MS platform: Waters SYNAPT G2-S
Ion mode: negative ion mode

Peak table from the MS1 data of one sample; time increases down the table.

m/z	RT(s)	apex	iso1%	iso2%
188.986	76	2.4e3	-	-
201.005	76	1.6e3	-	-
120.046	76	9.7e2	-	-
381.013	76	8.6e2	-	-
497.980	76	7.3e2	-	-
136.040	76	5.3e2	-	-
464.031	76	3.3e2	-	-
281.029	77	3.2e3	14	-
369.008	77	2.4e3	-	-
167.035	77	1.9e3	-	-
325.017	77	1.3e3	-	-
614.245	77	1.2e3	-	-
165.021	77	1.1e3	-	-
471.928	77	1.1e3	-	-
248.969	77	1.0e3	-	-
406.963	77	8.0e2	-	-
428.043	77	5.2e2	-	-
175.013	77	3.1e2	-	-
244.999	79	3.6e3	13	-
305.057	79	1.8e3	-	-
231.992	79	1.7e3	-	-
345.081	79	1.6e3	-	-
520.072	79	1.5e3	-	-
313.055	79	1.4e3	-	-
117.055	79	1.1e3	-	-
357.044	79	9.1e2	-	-
243.098	79	7.8e2	-	-
308.098	79	7.4e2	-	-
343.069	79	5.4e2	-	-
133.051	79	4.4e2	-	-
158.082	79	4.3e2	-	-
148.041	79	3.1e2	-	-
379.027	79	2.9e2	-	-
137.023	79	2.8e2	-	-
183.028	80	1.8e3	-	-
481.071	80	1.7e3	-	-
202.072	80	1.4e3	-	-
232.029	80	1.2e3	-	-
218.997	80	1.1e3	-	-
179.035	80	1.0e3	-	-
524.045	80	9.9e2	-	-
533.080	80	3.7e2	-	-
151.001	80	3.5e2	-	-
250.039	81	2.6e3	-	-
283.069	81	2.4e3	-	-
337.080	81	2.1e3	-	-
258.992	81	1.8e3	-	-
383.120	81	1.6e3	-	-
147.066	81	1.4e3	-	-
254.990	81	1.0e3	-	-
438.065	81	8.6e2	-	-
218.013	81	6.7e2	-	-
974.370	81	5.6e2	-	-
276.109	81	5.2e2	-	-
130.087	81	4.7e2	-	-
205.072	81	4.6e2	-	-
341.146	81	4.1e2	-	-
142.051	81	3.6e2	-	-
186.077	82	3.6e3	11	-
108.045	82	2.4e3	-	-
254.992	82	1.3e3	-	-
307.951	82	1.1e3	-	-
226.989	82	3.0e2	-	-
142.087	83	1.0e3	-	-
273.062	83	7.7e2	-	-
294.027	83	5.1e2	-	-
178.051	83	2.6e2	-	-
280.086	84	1.2e3	-	-
114.092	84	5.7e2	-	-
310.060	84	3.7e2	-	-
331.068	84	3.6e2	-	-
151.041	84	3.0e2	-	-
200.953	84	2.5e2	-	-
155.034	85	1.1e3	-	-
274.038	85	7.6e2	-	-
351.039	85	6.7e2	-	-
380.060	85	6.1e2	-	-
102.055	85	6.0e2	-	-
518.115	85	5.6e2	-	-
206.050	85	5.2e2	-	-
311.136	85	4.5e2	-	-
183.030	85	4.0e2	-	-
149.009	85	2.9e2	-	-
196.062	85	2.8e2	-	-
144.066	86	2.7e3	-	-
341.049	86	1.7e3	-	-
439.017	86	1.4e3	-	-
145.051	86	1.0e3	-	-
301.105	86	7.5e2	-	-
323.098	86	6.6e2	-	-
311.039	86	5.7e2	-	-
202.018	86	5.1e2	-	-
454.991	86	5.1e2	-	-
231.099	86	4.8e2	-	-
387.056	86	4.6e2	-	-
100.076	86	4.2e2	-	-
263.024	87	4.0e3	-	-
326.052	87	3.3e3	-	-
338.052	87	2.1e3	27	-
663.133	87	1.4e3	-	-
373.101	87	1.1e3	-	-
241.046	87	9.7e2	-	-
398.147	87	8.8e2	-	-
278.071	87	7.0e2	-	-
251.069	87	6.9e2	-	-
187.025	87	6.0e2	-	-
234.008	87	4.0e2	-	-
281.076	87	3.4e2	-	-
417.108	87	2.6e2	-	-
170.046	88	3.2e3	-	-
210.038	88	2.6e3	-	-
250.039	88	2.4e3	-	-
375.130	88	1.8e3	-	-
344.100	88	1.7e3	-	-
432.126	88	1.6e3	-	-
232.029	88	1.3e3	-	-
246.008	88	1.1e3	-	-
481.104	88	1.0e3	-	-
238.076	88	9.2e2	-	-
141.056	88	8.5e2	-	-
262.075	88	7.4e2	-	-
179.056	88	7.0e2	-	-
431.112	88	6.8e2	-	-
233.013	88	5.0e2	-	-
187.060	88	4.7e2	-	-
188.092	88	4.0e2	-	-
283.093	88	2.7e2	-	-
116.035	90	3.6e3	-	-
340.068	90	2.3e3	-	-
205.072	90	2.2e3	-	-
241.083	90	1.8e3	-	-
126.056	90	1.7e3	-	-
493.085	90	1.5e3	-	-
290.089	90	1.2e3	-	-
172.098	90	1.1e3	-	-
259.094	90	5.3e2	-	-
333.029	90	5.2e2	-	-
287.985	90	3.7e2	-	-
515.068	90	3.4e2	-	-
219.077	91	3.2e3	-	-
200.986	91	2.9e3	11	-
157.077	91	1.9e3	-	-
286.094	91	1.8e3	-	-
395.030	91	1.8e3	19	-
383.120	91	1.3e3	-	-
277.998	91	1.2e3	-	-
188.056	91	8.8e2	-	-
353.109	91	5.4e2	-	-
387.095	91	5.4e2	-	-
254.982	91	4.4e2	-	-
231.046	91	2.6e2	-	-
313.057	92	2.1e3	-	-
299.078	92	1.6e3	-	-
440.085	92	1.5e3	28	-
345.131	92	1.5e3	-	-
245.060	92	1.2e3	-	-
262.003	92	1.1e3	-	-
248.024	92	9.3e2	-	-
335.101	92	6.7e2	-	-
302.088	92	6.2e2	-	-
285.054	92	5.2e2	-	-
201.089	92	4.4e2	-	-
174.956	92	3.8e2	-	-
335.040	92	3.6e2	-	-
462.068	92	3.0e2	-	-
213.088	93	4.2e3	-	-
297.120	93	3.8e3	-	-
171.066	93	1.7e3	-	-
145.098	93	1.6e3	-	-
195.033	93	1.6e3	-	-
269.078	93	1.6e3	-	-
287.090	93	8.2e2	-	-
327.131	93	8.1e2	-	-
454.195	93	5.4e2	-	-
310.062	93	5.2e2	-	-
121.029	94	3.3e3	-	-
120.012	94	3.2e3	-	-
331.097	94	2.9e3	14	-
203.997	94	2.5e3	-	-
186.077	94	2.0e3	-	-
275.978	94	1.1e3	-	-
261.007	94	9.9e2	-	-
357.971	94	7.3e2	-	-
241.980	94	5.7e2	-	-
412.184	94	5.1e2	-	-
165.019	94	4.2e2	-	-
280.974	95	1.8e3	-	-
293.034	95	1.2e3	-	-
227.056	95	9.7e2	-	-
290.032	95	8.4e2	-	-
289.054	95	7.6e2	-	-
230.013	95	7.3e2	-	-
192.024	95	6.5e2	-	-
341.147	95	5.8e2	-	-
128.071	95	5.4e2	-	-
196.028	95	3.8e2	-	-
388.092	95	3.3e2	-	-
467.133	95	2.7e2	-	-
309.120	96	3.7e3	-	-
220.976	96	2.2e3	-	-
277.003	96	2.2e3	-	-
232.083	96	2.1e3	-	-
172.062	96	1.4e3	-	-
493.086	96	1.3e3	-	-
292.050	96	1.2e3	-	-
215.002	96	9.3e2	-	-
470.094	96	9.3e2	-	-
187.007	96	7.7e2	-	-
275.023	96	6.8e2	-	-
135.045	96	5.3e2	-	-
352.067	96	4.6e2	-	-
296.948	96	4.5e2	-	-
226.021	97	2.8e3	-	-
234.992	97	2.7e3	-	-
381.038	97	1.5e3	-	-
116.071	97	1.3e3	-	-
574.098	97	1.2e3	-	-
390.119	97	6.0e2	-	-
274.039	97	4.5e2	-	-
359.095	97	4.1e2	-	-
307.105	97	3.0e2	-	-
337.076	98	4.1e3	-	-
265.093	98	4.1e3	-	-
160.061	98	3.5e3	-	-
267.074	98	3.3e3	-	-
211.073	98	2.7e3	-	-
418.129	98	2.2e3	-	-
160.040	98	2.2e3	-	-
244.083	98	2.2e3	-	-
271.991	98	1.7e3	27	-
184.061	98	1.4e3	-	-
178.053	98	1.1e3	-	-
311.125	98	1.0e3	-	-
245.025	98	9.0e2	-	-
375.130	98	8.0e2	-	-
663.135	98	5.9e2	-	-
191.093	98	5.2e2	-	-
394.079	98	4.3e2	-	-
288.120	99	4.3e3	-	-
139.040	99	3.3e3	-	-
253.083	99	3.1e3	-	-
291.019	99	2.7e3	-	-
465.116	99	2.7e3	18	-
250.076	99	2.5e3	-	-
320.093	99	1.6e3	-	-
302.082	99	1.5e3	-	-
321.079	99	1.1e3	-	-
239.066	99	1.1e3	-	-
487.098	99	7.0e2	-	-
274.094	99	6.9e2	-	-
279.019	99	6.5e2	-	-
127.040	99	3.9e2	-	-
319.071	99	3.2e2	-	-
215.055	99	3.2e2	-	-
301.093	101	3.1e3	-	-
319.063	101	2.1e3	-	-
582.254	101	2.1e3	30	-
143.035	101	1.9e3	-	-
329.052	101	1.8e3	-	-
213.040	101	1.8e3	-	-
299.125	101	1.4e3	-	-
245.061	101	1.3e3	-	-
200.057	101	1.1e3	-	-
356.097	101	8.6e2	-	-
452.084	101	8.5e2	-	-
385.119	101	6.5e2	-	-
247.082	101	5.1e2	-	-
285.109	101	5.1e2	-	-
185.045	101	5.1e2	-	-
158.925	101	3.7e2	-	-
347.146	102	2.2e3	-	-
353.110	102	1.9e3	-	-
308.081	102	1.4e3	-	-
549.111	102	1.3e3	-	-
297.066	102	1.3e3	-	-
257.078	102	1.2e3	-	-
335.055	102	1.2e3	-	-
219.051	102	1.2e3	-	-
369.044	102	1.0e3	-	-
435.079	102	9.6e2	-	-
156.066	102	6.4e2	-	-
173.987	102	4.5e2	-	-
243.135	103	3.7e3	-	-
419.120	103	3.5e3	-	-
415.089	103	2.2e3	-	-
417.103	103	1.4e3	-	-
377.110	103	1.3e3	-	-
267.055	103	1.2e3	-	-
380.102	103	7.8e2	-	-
279.135	103	6.0e2	-	-
249.098	103	5.9e2	-	-
436.088	103	4.5e2	-	-
363.093	103	4.2e2	-	-
201.041	103	3.9e2	-	-
202.072	104	4.4e3	-	-
258.044	104	4.2e3	-	-
115.040	104	4.0e3	-	-
252.088	104	3.7e3	-	-
351.130	104	2.8e3	-	-
230.013	104	2.6e3	-	-
129.055	104	2.1e3	-	-
227.068	104	1.6e3	-	-
384.093	104	1.6e3	-	-
409.045	104	1.4e3	-	-
228.088	104	1.3e3	-	-
312.074	104	1.3e3	-	-
196.025	104	1.2e3	-	-
551.249	104	1.1e3	-	-
256.082	104	1.0e3	-	-
289.141	104	9.4e2	-	-
505.121	104	8.6e2	-	-
155.034	104	7.2e2	-	-
344.147	105	3.7e3	-	-
245.115	105	3.5e3	-	-
324.095	105	3.5e3	-	-
438.201	105	3.3e3	-	-
191.056	105	3.0e3	-	-
289.057	105	2.1e3	-	-
341.091	105	2.0e3	-	-
331.103	105	1.6e3	-	-
246.007	105	1.6e3	-	-
435.108	105	1.4e3	-	-
271.046	105	9.6e2	-	-
445.100	105	9.3e2	-	-
479.086	105	6.5e2	-	-
180.066	105	3.3e2	-	-
230.997	106	4.4e3	-	-
183.066	106	3.4e3	-	-
265.084	106	3.4e3	-	-
218.013	106	2.6e3	-	-
425.077	106	2.5e3	-	-
320.081	106	2.0e3	-	-
373.115	106	1.8e3	-	-
273.110	106	1.7e3	-	-
265.004	106	1.6e3	-	-
297.087	106	1.4e3	-	-
169.051	106	1.4e3	-	-
159.066	106	1.2e3	-	-
358.056	106	9.7e2	-	-
231.993	106	6.7e2	-	-
135.030	106	6.2e2	-	-
242.068	106	5.2e2	-	-
345.083	107	3.7e3	-	-
605.137	107	3.2e3	-	-
164.071	107	2.4e3	-	-
229.977	107	2.4e3	-	-
563.164	107	2.1e3	-	-
323.136	107	1.9e3	-	-
198.077	107	1.8e3	-	-
141.019	107	1.8e3	-	-
258.008	107	1.6e3	-	-
347.094	107	1.6e3	-	-
356.063	107	1.4e3	-	-
262.039	107	1.4e3	-	-
550.122	107	1.2e3	-	-
349.113	107	8.8e2	-	-
243.993	107	8.3e2	-	-
366.130	107	8.2e2	-	-
437.042	107	8.1e2	-	-
379.126	107	3.9e2	-	-
329.088	108	4.4e3	-	-
167.035	108	3.8e3	-	-
290.035	108	3.8e3	-	-
175.061	108	3.2e3	-	-
184.061	108	2.2e3	-	-
539.248	108	2.2e3	-	-
403.125	108	2.1e3	-	-
343.105	108	2.0e3	-	-
143.035	108	2.0e3	-	-
158.082	108	1.9e3	-	-
253.119	108	1.7e3	-	-
429.105	108	1.6e3	-	-
294.023	108	1.4e3	-	-
443.121	108	1.3e3	-	-
314.136	108	1.2e3	-	-
493.103	108	1.2e3	-	-
157.050	108	7.8e2	-	-
147.012	108	5.9e2	-	-
111.045	108	5.3e2	-	-
435.025	108	5.0e2	-	-
348.089	108	4.9e2	-	-
179.036	109	4.1e3	-	-
414.109	109	3.7e3	-	-
266.071	109	3.4e3	-	-
329.051	109	3.1e3	-	-
449.095	109	3.0e3	-	-
509.062	109	2.6e3	-	-
162.023	109	2.5e3	-	-
236.059	109	2.4e3	-	-
124.040	109	2.1e3	-	-
246.098	109	2.0e3	-	-
301.141	109	1.9e3	-	-
304.014	109	1.9e3	-	-
388.125	109	1.7e3	-	-
196.061	109	1.7e3	-	-
359.063	109	1.7e3	-	-
342.131	109	1.4e3	-	-
260.024	109	1.0e3	-	-
487.161	109	9.8e2	-	-
466.100	109	8.7e2	-	-
